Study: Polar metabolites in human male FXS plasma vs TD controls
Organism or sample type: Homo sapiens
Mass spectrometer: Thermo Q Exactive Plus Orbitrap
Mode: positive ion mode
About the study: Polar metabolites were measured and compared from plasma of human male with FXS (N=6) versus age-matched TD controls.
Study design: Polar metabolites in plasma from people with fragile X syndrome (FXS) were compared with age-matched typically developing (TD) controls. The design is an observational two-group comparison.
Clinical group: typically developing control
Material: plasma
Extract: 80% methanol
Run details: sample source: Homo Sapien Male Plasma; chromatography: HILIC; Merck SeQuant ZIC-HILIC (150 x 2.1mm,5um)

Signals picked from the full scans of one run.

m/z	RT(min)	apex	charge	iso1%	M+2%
182.084	3.24	9.6e4	-	-	-
97.040	3.24	8.1e4	-	-	-
235.118	3.24	7.2e4	-	-	-
421.173	3.24	5.7e4	-	-	-
136.039	3.26	3.7e5	-	-	-
87.056	3.26	8.1e4	-	-	-
282.119	3.26	7.2e4	-	-	-
167.092	3.29	1.7e5	-	-	-
150.058	3.29	1.6e5	-	-	-
175.048	3.29	1.3e5	-	-	-
220.133	3.29	1.2e5	-	-	-
101.060	3.29	7.1e4	-	-	-
251.096	3.29	6.1e4	-	-	-
139.098	3.29	5.9e4	-	-	-
132.081	3.29	5.1e4	-	-	-
194.092	3.31	1.7e5	-	-	-
365.105	3.31	1.3e5	-	-	-
130.065	3.31	7.9e4	-	-	-
205.064	3.31	7.8e4	-	-	-
177.095	3.31	7.4e4	-	-	-
119.118	3.31	6.7e4	-	-	-
206.154	3.31	6.2e4	-	-	-
186.076	3.31	5.5e4	-	-	-
175.098	3.31	5.1e4	-	-	-
178.114	3.33	3.1e5	-	-	-
148.042	3.33	3.1e5	-	-	-
199.107	3.33	2.0e5	-	-	-
196.133	3.33	1.5e5	-	-	-
190.086	3.33	1.1e5	-	-	-
108.045	3.33	9.7e4	-	-	-
118.082	3.33	9.0e4	-	-	-
236.072	3.33	6.3e4	-	-	-
104.037	3.33	4.8e4	-	-	-
206.102	3.36	6.8e4	-	-	-
220.108	3.36	6.7e4	-	-	-
85.040	3.36	6.3e4	-	-	-
280.154	3.38	4.8e5	1	19	-
228.097	3.38	2.9e5	-	-	-
158.129	3.38	2.0e5	-	-	-
188.092	3.38	1.6e5	-	-	-
253.128	3.38	1.5e5	-	-	-
368.424	3.38	1.4e5	-	-	-
160.075	3.38	1.4e5	-	-	-
191.081	3.38	1.0e5	-	-	-
263.081	3.38	1.0e5	-	-	-
236.035	3.38	1.0e5	-	-	-
182.048	3.38	1.0e5	-	-	-
118.091	3.38	9.8e4	-	-	-
207.028	3.38	9.1e4	-	-	-
167.118	3.38	8.0e4	-	-	-
209.095	3.38	8.0e4	-	-	-
285.070	3.38	7.9e4	-	-	-
240.142	3.38	7.9e4	-	-	-
174.076	3.38	6.8e4	-	-	-
220.040	3.38	6.8e4	-	-	-
281.116	3.38	6.0e4	-	-	-
142.123	3.38	6.0e4	-	-	-
184.097	3.38	5.6e4	-	-	-
175.086	3.38	5.6e4	-	-	-
154.072	3.38	5.4e4	-	-	-
146.137	3.38	5.4e4	-	-	-
150.055	3.38	5.0e4	-	-	-
130.086	3.41	5.2e5	-	-	-
128.082	3.41	3.2e5	-	-	-
179.119	3.41	1.8e5	-	-	-
177.138	3.41	1.0e5	-	-	-
230.102	3.41	6.0e4	-	-	-
121.076	3.41	5.6e4	-	-	-
252.144	3.41	5.4e4	-	-	-
132.149	3.41	4.7e4	-	-	-
170.117	3.43	1.1e5	-	-	-
313.175	3.43	9.5e4	-	-	-
84.056	3.43	5.9e4	-	-	-
160.901	3.43	4.9e4	-	-	-
181.108	3.43	4.1e4	-	-	-
160.097	3.45	1.6e5	-	-	-
235.080	3.45	9.3e4	-	-	-
295.201	3.45	7.2e4	-	-	-
170.092	3.45	6.0e4	-	-	-
100.040	3.45	4.5e4	-	-	-
178.131	3.48	2.9e5	-	-	-
178.129	3.48	2.7e5	-	-	-
178.133	3.48	2.3e5	-	-	-
182.165	3.48	1.1e5	-	-	-
223.096	3.48	7.4e4	-	-	-
146.165	3.48	6.4e4	-	-	-
259.190	3.48	6.1e4	-	-	-
227.139	3.48	5.4e4	-	-	-
129.139	3.48	4.2e4	-	-	-
405.199	3.50	8.3e4	-	-	-
149.100	3.50	6.2e4	-	-	-
212.104	3.53	8.7e4	-	-	-
162.077	3.53	7.9e4	-	-	-
421.173	3.53	5.1e4	-	-	-
119.049	3.55	2.6e5	-	-	-
138.066	3.55	1.8e5	-	-	-
105.045	3.55	1.2e5	-	-	-
181.086	3.55	1.1e5	-	-	-
270.315	3.55	8.0e4	-	-	-
211.144	3.55	6.7e4	-	-	-
